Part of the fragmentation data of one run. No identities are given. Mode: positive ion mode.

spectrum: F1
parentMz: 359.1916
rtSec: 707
mz: [135.0299, 140.9844, 172.1119, 175.1429, 179.0027, 192.0075, 193.0166, 194.0296, 194.9954, 209.0119, 210.9933, 211.0271, 211.9890, 212.0268, 227.0232, 261.0839, 271.2526, 359.1897]
y: [11, 9, 9, 9, 49, 11, 53, 10, 36, 37, 23, 33, 11, 9, 30, 16, 11, 100]

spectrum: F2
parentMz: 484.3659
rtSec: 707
mz: [109.1014, 121.0157, 123.0115, 137.0112, 156.1814, 184.2086, 205.0905, 206.0868, 241.9882, 286.1693, 303.1877, 304.1796, 386.8977, 399.8241, 441.1271, 482.3081, 482.4200, 484.3643]
y: [9, 7, 7, 15, 8, 10, 8, 8, 7, 8, 13, 7, 7, 8, 27, 8, 8, 100]

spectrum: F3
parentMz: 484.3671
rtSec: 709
mz: [117.0594, 121.0129, 153.0029, 156.1721, 171.0166, 182.1908, 184.2083, 203.0850, 220.0282, 311.6880, 342.2612, 441.1353, 443.1284, 444.2464, 468.3322, 481.2799, 481.5476, 484.3622]
y: [9, 12, 9, 11, 9, 13, 16, 10, 9, 9, 10, 14, 8, 8, 14, 8, 9, 100]

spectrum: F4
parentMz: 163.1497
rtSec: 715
mz: [114.9544, 120.0801, 122.0839, 122.9651, 134.0962, 135.1032, 136.1127, 144.0016, 145.0776, 146.0938, 148.1069, 149.1261, 161.1092]
y: [26, 30, 38, 22, 88, 100, 31, 27, 40, 24, 25, 52, 32]

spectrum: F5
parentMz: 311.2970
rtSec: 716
mz: [97.1046, 113.0949, 140.1067, 185.0126, 212.1587, 213.1716, 225.0394, 266.2900, 267.8968, 287.0115, 308.2681, 309.2157, 309.3662]
y: [91, 54, 48, 59, 72, 77, 39, 58, 56, 86, 46, 100, 35]

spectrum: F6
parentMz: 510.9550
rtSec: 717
mz: [310.3104, 311.2947, 328.3200, 347.2930, 347.7936, 348.2934, 349.2945, 354.2652, 355.2726, 356.2975, 366.2697, 367.2664, 369.2076, 370.2091, 384.2787, 385.2843, 508.5792, 510.9517]
y: [13, 9, 31, 57, 22, 13, 10, 9, 10, 16, 26, 12, 41, 20, 23, 10, 10, 100]

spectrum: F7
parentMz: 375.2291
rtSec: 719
mz: [157.9709, 172.1140, 204.0856, 206.0835, 211.1685, 212.0602, 245.0815, 268.1021, 328.3124, 329.3226, 334.1738, 343.2302, 351.2441, 352.2661, 357.2222, 365.2790, 369.2059, 375.2269]
y: [11, 12, 18, 20, 11, 12, 11, 9, 9, 18, 10, 12, 12, 10, 9, 13, 11, 100]

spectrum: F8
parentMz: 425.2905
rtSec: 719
mz: [105.0709, 172.0096, 172.9924, 196.0019, 204.0799, 207.1018, 278.1297, 279.0299, 312.3312, 341.1979, 350.3036, 366.0744, 381.3240, 385.2670, 405.8235, 410.4351, 423.3648, 425.2869]
y: [13, 13, 9, 14, 9, 11, 10, 10, 11, 13, 31, 12, 12, 9, 11, 10, 11, 100]

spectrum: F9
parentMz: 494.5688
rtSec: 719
mz: [167.1118, 167.9180, 169.9953, 175.9946, 177.1609, 189.1338, 203.1825, 216.0609, 223.1149, 243.2871, 302.9590, 331.2540, 350.3016, 414.3148, 448.2191, 491.9124, 492.3333, 494.5665]
y: [8, 7, 8, 10, 11, 7, 8, 10, 8, 6, 6, 6, 8, 7, 7, 10, 10, 100]

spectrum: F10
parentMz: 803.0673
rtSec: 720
mz: [116.0528, 172.1153, 173.1163, 174.1123, 184.0745, 268.0249, 432.9956, 433.9968, 434.9924, 435.9964, 436.9902, 471.1060, 472.1074, 473.1015, 474.1069, 475.3068, 637.0811, 803.0620]
y: [12, 64, 9, 5, 5, 2, 100, 16, 58, 14, 10, 22, 7, 13, 3, 3, 3, 5]

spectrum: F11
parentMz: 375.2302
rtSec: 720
mz: [88.0219, 116.0550, 121.1096, 128.1431, 129.0569, 129.1451, 132.0631, 170.1017, 172.1141, 173.1196, 204.0869, 205.0884, 206.0821, 207.0882, 211.0355, 310.3192, 314.9218, 328.3309]
y: [6, 6, 6, 13, 7, 7, 6, 8, 14, 12, 68, 30, 100, 22, 7, 6, 8, 6]

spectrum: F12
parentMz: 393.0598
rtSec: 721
mz: [105.0729, 116.0523, 136.0239, 149.0215, 172.1157, 173.1209, 174.1119, 188.9676, 204.0884, 205.0947, 206.0821, 206.9781, 217.0802, 257.0798, 286.1795, 351.3052, 367.9427, 393.0547]
y: [5, 41, 6, 4, 100, 20, 5, 11, 51, 8, 5, 5, 5, 5, 6, 7, 5, 89]

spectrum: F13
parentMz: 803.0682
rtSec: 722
mz: [116.0533, 118.0473, 172.1150, 173.1167, 184.0735, 432.9961, 433.9980, 434.9933, 435.9932, 436.9895, 471.1043, 472.1082, 473.1024, 474.1117]
y: [21, 2, 72, 5, 6, 100, 22, 54, 8, 9, 21, 7, 12, 4]

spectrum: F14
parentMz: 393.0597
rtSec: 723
mz: [114.0387, 116.0530, 117.0571, 128.1429, 133.1058, 172.1155, 173.1192, 174.1128, 188.9713, 191.0545, 204.0860, 272.2007, 325.2062, 326.2024, 329.9947, 350.2978, 354.2343, 393.0556]
y: [6, 28, 14, 8, 5, 100, 11, 6, 11, 6, 18, 5, 9, 5, 5, 5, 4, 69]

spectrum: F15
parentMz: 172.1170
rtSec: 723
mz: [111.9654, 112.9574, 130.9653, 132.0060, 137.1263, 170.0784]
y: [89, 85, 87, 100, 98, 84]

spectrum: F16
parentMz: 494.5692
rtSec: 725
mz: [134.9974, 186.1323, 211.2002, 231.1558, 238.1829, 259.9499, 270.3139, 272.1743, 283.1874, 337.1112, 351.1880, 384.1700, 423.2418, 455.1651, 459.3259, 475.2907, 491.3065, 494.5643]
y: [7, 10, 8, 8, 8, 7, 18, 7, 8, 7, 8, 7, 10, 7, 10, 11, 13, 100]

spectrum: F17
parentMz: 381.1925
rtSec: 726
mz: [105.0708, 116.0509, 127.9514, 172.1160, 173.1184, 184.8908, 185.1317, 187.1002, 234.0819, 268.1672, 310.1718, 313.2097, 325.2003, 340.1803, 364.1729, 379.1662, 379.3289, 381.1870]
y: [9, 20, 10, 100, 16, 10, 9, 10, 16, 10, 9, 17, 19, 10, 9, 10, 12, 57]

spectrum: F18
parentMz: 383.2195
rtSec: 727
mz: [116.0521, 121.1008, 130.1535, 134.0235, 149.0967, 156.1352, 162.9649, 172.1152, 173.1175, 174.1113, 268.1704, 310.2174, 313.2070, 363.3302, 381.1898, 383.2152]
y: [21, 2, 2, 2, 2, 2, 2, 86, 13, 3, 2, 2, 2, 2, 4, 100]

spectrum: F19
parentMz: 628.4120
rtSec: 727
mz: [116.0545, 158.9679, 172.1165, 177.1158, 236.0286, 309.2353, 313.2123, 339.2879, 340.2867, 341.2493, 378.0470, 391.2510, 466.9194, 471.1044, 478.8247, 589.4120, 610.7253, 628.4097]
y: [9, 9, 10, 9, 10, 13, 14, 100, 44, 11, 13, 9, 9, 11, 10, 9, 9, 63]

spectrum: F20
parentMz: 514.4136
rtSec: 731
mz: [130.0627, 212.1519, 212.2361, 213.1479, 213.2393, 234.1855, 238.1584, 279.2061, 310.3191, 343.1785, 346.2602, 354.3168, 355.3178, 356.3299, 430.3134, 469.2964, 512.5132, 514.4088]
y: [4, 7, 100, 4, 19, 4, 5, 4, 4, 4, 5, 34, 5, 7, 4, 5, 4, 96]

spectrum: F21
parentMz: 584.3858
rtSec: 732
mz: [156.1377, 196.1161, 282.2774, 283.2795, 300.2875, 335.2514, 346.2416, 380.0900, 384.2988, 429.1377, 542.4380, 564.5411, 565.5425, 581.4167, 582.3485, 582.4205, 582.7777, 584.3807]
y: [10, 10, 73, 25, 87, 16, 12, 13, 11, 12, 11, 50, 20, 87, 14, 52, 11, 100]

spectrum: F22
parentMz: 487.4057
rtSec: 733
mz: [105.0698, 106.9477, 214.0441, 234.8620, 265.1707, 308.9462, 357.1279, 375.2351, 376.8985, 383.3315, 395.8147, 440.8255, 445.0055, 449.1757, 449.2601, 471.1172, 485.2476, 487.4044]
y: [10, 9, 13, 9, 9, 10, 11, 9, 12, 11, 11, 9, 11, 11, 11, 12, 10, 100]

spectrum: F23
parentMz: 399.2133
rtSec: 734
mz: [105.0729, 116.0534, 143.0800, 150.0971, 150.1288, 175.1112, 186.1268, 189.1638, 218.9754, 270.2242, 356.1207, 357.1430, 366.6532, 373.9641, 378.0044, 378.7709, 397.2271, 399.2081]
y: [6, 14, 9, 6, 7, 5, 6, 7, 5, 8, 6, 6, 7, 7, 6, 7, 10, 100]

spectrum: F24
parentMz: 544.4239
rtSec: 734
mz: [102.0894, 135.0080, 184.2013, 210.2209, 212.2340, 214.1256, 228.2311, 228.2872, 229.2357, 251.1125, 258.1401, 364.1614, 425.3940, 513.3995, 523.1039, 541.3611, 542.5397, 544.4188]
y: [4, 4, 4, 7, 4, 4, 70, 4, 17, 3, 4, 5, 6, 4, 4, 4, 4, 100]

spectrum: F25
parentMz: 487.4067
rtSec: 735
mz: [105.0749, 204.9294, 210.1949, 227.1580, 243.1008, 285.1230, 290.9290, 301.2846, 321.0504, 371.1407, 383.3412, 420.3235, 443.1184, 445.1273, 445.3583, 464.3384, 485.3460, 487.4054]
y: [14, 13, 8, 9, 8, 10, 10, 9, 8, 9, 11, 9, 12, 14, 15, 8, 11, 100]

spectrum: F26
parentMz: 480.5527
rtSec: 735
mz: [116.0513, 140.1425, 218.0781, 250.0508, 254.0540, 255.9958, 270.9824, 285.0284, 378.1282, 407.2438, 414.8617, 439.1326, 440.1361, 440.1811, 441.1334, 442.1329, 478.2517, 480.5488]
y: [33, 29, 17, 17, 17, 17, 21, 24, 18, 18, 18, 100, 51, 18, 57, 35, 22, 59]

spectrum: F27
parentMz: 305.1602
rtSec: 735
mz: [119.0835, 144.0923, 153.0916, 172.1194, 173.1313, 177.1239, 199.1434, 231.1681, 239.8723, 264.9831, 285.2141, 289.1194, 303.1913, 303.2537, 303.3126, 305.1573]
y: [5, 5, 6, 5, 8, 12, 5, 4, 5, 6, 5, 4, 5, 4, 6, 100]

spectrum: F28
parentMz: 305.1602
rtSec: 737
mz: [121.1009, 135.0092, 147.1905, 149.0313, 158.9756, 173.1313, 181.1192, 187.1494, 204.0886, 205.1932, 209.1433, 216.1839, 261.0712, 289.0315, 289.2616, 303.1186, 305.1567]
y: [7, 10, 4, 8, 13, 5, 9, 7, 6, 8, 8, 8, 7, 4, 15, 6, 100]

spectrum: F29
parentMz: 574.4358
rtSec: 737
mz: [107.9691, 139.0065, 169.0289, 203.0915, 222.1026, 228.2304, 242.2499, 256.2637, 286.1830, 302.9384, 329.2145, 380.9668, 440.8930, 540.3571, 540.8683, 562.3260, 572.4965, 574.4281]
y: [8, 8, 8, 12, 8, 8, 21, 8, 10, 8, 8, 7, 8, 16, 9, 8, 9, 100]

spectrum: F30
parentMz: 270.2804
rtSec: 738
mz: [88.9693, 93.0681, 105.0710, 119.0792, 131.0839, 133.0990, 144.0899, 156.9696, 158.1037, 164.1665, 173.1340, 175.1536, 201.1651, 204.1398, 215.1815, 229.2116, 254.2542, 270.2782]
y: [14, 15, 16, 13, 13, 11, 14, 15, 12, 11, 12, 13, 17, 16, 12, 12, 23, 100]

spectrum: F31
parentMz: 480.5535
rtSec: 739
mz: [111.1143, 116.0525, 137.1008, 141.1405, 145.9064, 168.9953, 172.1172, 204.0845, 285.0263, 311.3054, 393.2617, 439.1365, 440.1400, 441.1295, 442.1345, 457.3411, 477.4137, 480.5497]
y: [9, 25, 10, 10, 10, 10, 25, 10, 13, 12, 11, 79, 13, 100, 19, 11, 13, 41]

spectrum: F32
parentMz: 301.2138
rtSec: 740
mz: [95.0816, 121.1053, 142.0783, 150.1388, 152.1524, 154.0806, 156.0931, 169.1532, 222.2301, 240.2438, 257.2509, 257.7185, 258.2531, 259.2536, 276.2721, 281.2486, 299.3502, 301.2115]
y: [8, 10, 11, 10, 8, 7, 11, 10, 8, 10, 16, 9, 47, 16, 10, 8, 7, 100]

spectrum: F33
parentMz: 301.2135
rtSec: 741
mz: [109.1011, 118.0887, 141.9573, 157.1640, 175.9947, 180.1829, 188.1771, 197.1320, 228.1190, 240.2390, 257.2472, 258.2518, 259.2061, 259.2500, 275.2531, 277.2682, 299.2880, 301.2138]
y: [13, 14, 15, 13, 10, 14, 11, 18, 12, 19, 10, 100, 15, 13, 11, 12, 10, 59]

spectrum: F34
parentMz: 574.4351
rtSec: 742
mz: [131.0041, 137.0081, 146.0698, 153.0226, 181.0361, 200.1435, 203.0894, 219.0904, 239.1022, 242.2454, 243.2483, 256.2622, 285.1709, 314.2489, 526.4175, 571.3866, 572.4816, 574.4294]
y: [14, 17, 16, 12, 17, 14, 29, 22, 13, 66, 12, 21, 21, 12, 13, 18, 13, 100]

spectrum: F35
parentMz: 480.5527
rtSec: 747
mz: [116.0543, 136.1122, 172.1184, 174.1131, 186.9670, 262.9365, 285.0292, 342.1032, 360.0907, 364.0708, 387.0625, 439.1324, 440.1321, 441.1297, 441.2902, 442.1349, 450.3582, 480.5497]
y: [19, 6, 10, 6, 6, 6, 13, 6, 6, 6, 6, 100, 24, 59, 6, 15, 5, 46]

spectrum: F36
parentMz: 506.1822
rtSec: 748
mz: [119.0836, 172.1117, 210.0251, 240.1469, 244.8669, 284.3277, 307.1410, 336.1771, 365.3012, 390.3193, 442.3027, 457.4392, 463.3278, 463.3621, 465.2918, 487.2718, 503.3448, 506.1791]
y: [13, 10, 12, 10, 10, 11, 10, 10, 12, 12, 14, 11, 11, 12, 10, 14, 11, 100]

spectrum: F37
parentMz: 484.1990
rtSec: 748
mz: [123.1132, 172.1192, 247.2019, 289.0081, 342.0985, 368.0768, 396.1379, 398.1510, 424.1405, 440.1354, 441.1332, 442.1295, 443.1305, 481.2762, 481.3412, 481.5538, 482.5363, 484.1951]
y: [12, 20, 12, 11, 12, 12, 48, 17, 42, 16, 100, 33, 23, 18, 12, 24, 20, 64]

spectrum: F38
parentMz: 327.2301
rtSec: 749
mz: [139.1122, 150.1339, 154.1350, 155.1373, 163.1465, 164.1528, 209.1895, 242.2207, 248.2532, 265.2511, 265.9106, 266.2599, 284.2832, 285.3011, 286.3091, 310.3195, 311.3124, 327.2261]
y: [6, 7, 8, 8, 9, 14, 7, 7, 9, 10, 9, 15, 10, 14, 15, 6, 7, 100]

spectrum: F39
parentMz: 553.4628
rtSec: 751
mz: [155.0728, 168.0471, 173.0706, 184.8900, 194.0981, 211.2438, 250.1370, 263.1300, 264.2805, 331.2578, 399.1759, 428.2608, 471.6536, 550.6367, 551.1453, 551.5067, 551.6320, 553.4576]
y: [13, 11, 12, 12, 14, 15, 17, 14, 13, 12, 12, 13, 13, 20, 15, 26, 29, 100]

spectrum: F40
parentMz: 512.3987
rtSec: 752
mz: [105.0669, 116.0539, 136.1119, 168.8867, 173.0737, 184.2052, 206.9101, 210.2171, 212.2360, 213.2415, 229.1302, 285.1873, 455.1985, 509.2689, 509.3158, 510.2788, 510.5771, 512.3953]
y: [8, 7, 41, 7, 7, 9, 7, 13, 24, 9, 7, 8, 8, 8, 9, 7, 11, 100]

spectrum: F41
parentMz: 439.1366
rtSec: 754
mz: [103.0590, 116.0532, 123.1175, 172.1159, 173.1193, 174.1105, 190.9088, 245.0504, 284.1562, 310.3091, 311.3184, 355.3140, 356.3051, 381.2774, 399.1914, 400.1976, 437.2314, 437.3822]
y: [14, 26, 13, 100, 12, 13, 12, 12, 13, 53, 12, 13, 14, 14, 87, 31, 14, 19]

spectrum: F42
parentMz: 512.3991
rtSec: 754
mz: [120.0824, 136.1116, 137.1156, 167.0630, 171.0114, 173.0762, 184.2058, 203.0909, 210.2247, 212.1450, 212.2331, 239.1023, 303.1938, 388.2612, 390.8183, 510.5710, 510.5966, 512.3942]
y: [5, 30, 5, 5, 9, 5, 7, 15, 7, 7, 15, 5, 9, 5, 6, 6, 9, 100]

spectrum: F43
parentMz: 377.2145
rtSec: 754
mz: [116.0536, 170.9880, 172.1146, 172.1637, 173.1154, 174.1084, 308.9569, 337.2686, 375.3144]
y: [17, 3, 100, 2, 13, 3, 3, 4, 4]

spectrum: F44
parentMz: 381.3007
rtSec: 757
mz: [105.0655, 109.1011, 174.9874, 186.9777, 199.0225, 204.0855, 227.9506, 229.0757, 236.2304, 247.0107, 260.2034, 265.2874, 309.2752, 315.2291, 322.2675, 339.1755, 365.3448, 381.2968]
y: [7, 8, 10, 7, 7, 7, 6, 8, 8, 8, 8, 7, 7, 6, 6, 6, 8, 100]

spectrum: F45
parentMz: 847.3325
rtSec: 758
mz: [116.0532, 128.1433, 156.1378, 172.1155, 184.0730, 285.0332, 286.0339, 352.1055, 354.1055, 395.1574, 455.1274, 456.1301, 457.1254, 458.1292, 459.1207, 471.1056, 473.0997, 847.3237]
y: [7, 6, 17, 32, 3, 3, 4, 18, 4, 3, 100, 25, 49, 9, 4, 6, 6, 11]

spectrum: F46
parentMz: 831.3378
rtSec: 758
mz: [116.0532, 172.1145, 173.1150, 174.1062, 184.0729, 185.0785, 204.0851, 295.0201, 382.0635, 385.0598, 393.2057, 415.1909, 439.1317, 440.1336, 441.1302, 442.1274, 443.1330, 829.6915]
y: [6, 40, 7, 4, 53, 5, 5, 5, 5, 6, 6, 5, 100, 21, 47, 6, 6, 4]

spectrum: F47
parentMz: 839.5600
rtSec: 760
mz: [116.0519, 172.1151, 173.1177, 184.0734, 185.0777, 243.0695, 415.1890, 416.1880, 417.1848, 447.3554, 448.3584, 449.3596, 652.5869, 654.6116, 835.6562, 836.6745, 837.6151, 837.6766]
y: [14, 26, 4, 21, 4, 3, 94, 25, 15, 100, 27, 9, 3, 6, 5, 6, 4, 5]

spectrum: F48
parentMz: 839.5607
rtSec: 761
mz: [116.0530, 146.9798, 172.1147, 184.0737, 284.3004, 415.1861, 416.1886, 417.1833, 419.1860, 447.3543, 448.3571, 449.3576, 652.6119, 655.6313, 835.6605, 836.6613, 837.6691, 839.5489]
y: [10, 10, 21, 62, 7, 96, 29, 13, 9, 100, 44, 11, 8, 10, 13, 17, 14, 12]

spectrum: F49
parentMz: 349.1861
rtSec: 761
mz: [107.0857, 109.0886, 154.0632, 168.9822, 184.0714, 185.0072, 207.0818, 214.9711, 264.2652, 305.9906, 311.2313, 317.8456, 329.2467, 333.3037, 343.2744, 347.1756, 347.2608, 349.1835]
y: [8, 7, 9, 7, 11, 5, 6, 6, 8, 8, 7, 5, 9, 7, 6, 7, 9, 100]

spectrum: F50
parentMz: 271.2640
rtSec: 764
mz: [103.0732, 107.0858, 119.0813, 125.0996, 145.0998, 145.1189, 150.1338, 156.0980, 173.1548, 184.8883, 187.1411, 189.0435, 213.1804, 215.2135, 216.1809, 255.1116, 255.2070, 271.2607]
y: [14, 17, 12, 16, 13, 12, 15, 12, 14, 14, 14, 14, 14, 19, 13, 15, 12, 100]

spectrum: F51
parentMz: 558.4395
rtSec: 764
mz: [121.0089, 128.1429, 149.1232, 150.1228, 213.1194, 227.9538, 245.1938, 256.2643, 257.2623, 260.1331, 264.2708, 286.2839, 340.1916, 352.1736, 390.0184, 453.3744, 556.5737, 558.4352]
y: [12, 13, 11, 12, 11, 14, 11, 86, 18, 12, 11, 13, 11, 16, 12, 12, 13, 100]

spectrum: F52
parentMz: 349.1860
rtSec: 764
mz: [111.0807, 124.9980, 152.0640, 184.0738, 190.9253, 215.1492, 226.2144, 249.2272, 253.1478, 264.2742, 302.0523, 309.1670, 311.2350, 329.2794, 343.2820, 347.1683, 347.2017, 349.1839]
y: [7, 7, 5, 22, 6, 5, 7, 6, 5, 12, 7, 6, 5, 7, 6, 6, 7, 100]

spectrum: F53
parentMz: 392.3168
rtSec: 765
mz: [116.0538, 123.1196, 144.9990, 149.0166, 159.1211, 162.9497, 172.1167, 184.0684, 225.1006, 259.0940, 264.2687, 310.3086, 348.9317, 356.3087, 371.7546, 380.7685, 390.2873, 392.3145]
y: [15, 12, 12, 16, 11, 12, 11, 13, 11, 12, 13, 13, 11, 13, 14, 12, 24, 100]

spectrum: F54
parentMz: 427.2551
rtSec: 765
mz: [164.9848, 166.9870, 178.9989, 180.9787, 181.9825, 194.9967, 195.9935, 196.9777, 197.0204, 198.9908, 210.9943, 214.9841, 247.0656, 261.0742, 265.0681, 281.0680, 385.2370, 427.2522]
y: [31, 13, 31, 28, 21, 35, 13, 12, 15, 15, 16, 14, 15, 12, 13, 10, 12, 100]

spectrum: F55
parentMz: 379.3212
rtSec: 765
mz: [155.0108, 174.9401, 176.1768, 177.0549, 191.1563, 236.1632, 242.1120, 242.9272, 262.2525, 306.2239, 309.9932, 332.7735, 336.2642, 349.6979, 370.1371, 371.2598, 377.1577, 379.3192]
y: [9, 9, 8, 13, 11, 10, 13, 9, 12, 7, 9, 7, 7, 8, 10, 8, 11, 100]

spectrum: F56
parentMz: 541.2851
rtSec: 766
mz: [148.0221, 227.2090, 268.0759, 284.2765, 307.2171, 324.1996, 336.9267, 439.1974, 455.3422, 480.3282, 499.3244, 529.2806, 538.9895, 539.0145, 539.3873, 539.4984, 539.5433, 541.2790]
y: [2, 2, 2, 2, 2, 2, 3, 2, 2, 2, 2, 2, 2, 2, 2, 2, 2, 100]

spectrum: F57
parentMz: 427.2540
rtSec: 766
mz: [163.1504, 165.0880, 165.9816, 172.1192, 179.0008, 180.0022, 180.9769, 180.9973, 197.0079, 210.9891, 213.0086, 214.9821, 226.9510, 228.9996, 230.0083, 247.0592, 387.2655, 427.2501]
y: [14, 11, 22, 13, 49, 14, 20, 17, 12, 15, 20, 12, 13, 29, 16, 14, 17, 100]

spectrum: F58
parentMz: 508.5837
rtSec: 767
mz: [150.1221, 183.1037, 203.0859, 240.2359, 270.9772, 307.2659, 359.2485, 429.8840, 452.3405, 462.1068, 463.2754, 483.2156, 493.3167, 505.4623, 506.3173, 506.4492, 506.4802, 508.5781]
y: [14, 8, 10, 10, 11, 10, 10, 10, 10, 9, 9, 13, 11, 17, 10, 9, 15, 100]

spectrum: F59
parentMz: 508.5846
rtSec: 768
mz: [201.1762, 217.9548, 228.2333, 256.2982, 282.3041, 348.8055, 381.3008, 405.3187, 434.1616, 439.2229, 461.3887, 465.2007, 468.1935, 468.9905, 480.5598, 506.4847, 506.5451, 508.5796]
y: [15, 10, 12, 12, 11, 11, 11, 12, 12, 12, 11, 21, 10, 12, 10, 13, 12, 100]

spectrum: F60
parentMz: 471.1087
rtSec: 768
mz: [116.0531, 126.1278, 167.9929, 172.1158, 180.9959, 200.9520, 201.1367, 230.1767, 280.8914, 292.8128, 306.0917, 312.3278, 336.9204, 422.7878, 461.2690, 469.3181, 469.4820, 471.1049]
y: [25, 15, 13, 41, 22, 12, 17, 13, 13, 14, 13, 13, 26, 18, 19, 16, 18, 100]

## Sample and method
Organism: Veillonella oral taxon 158
Instrument: maXis
Sample: material: biofilm extract
Study: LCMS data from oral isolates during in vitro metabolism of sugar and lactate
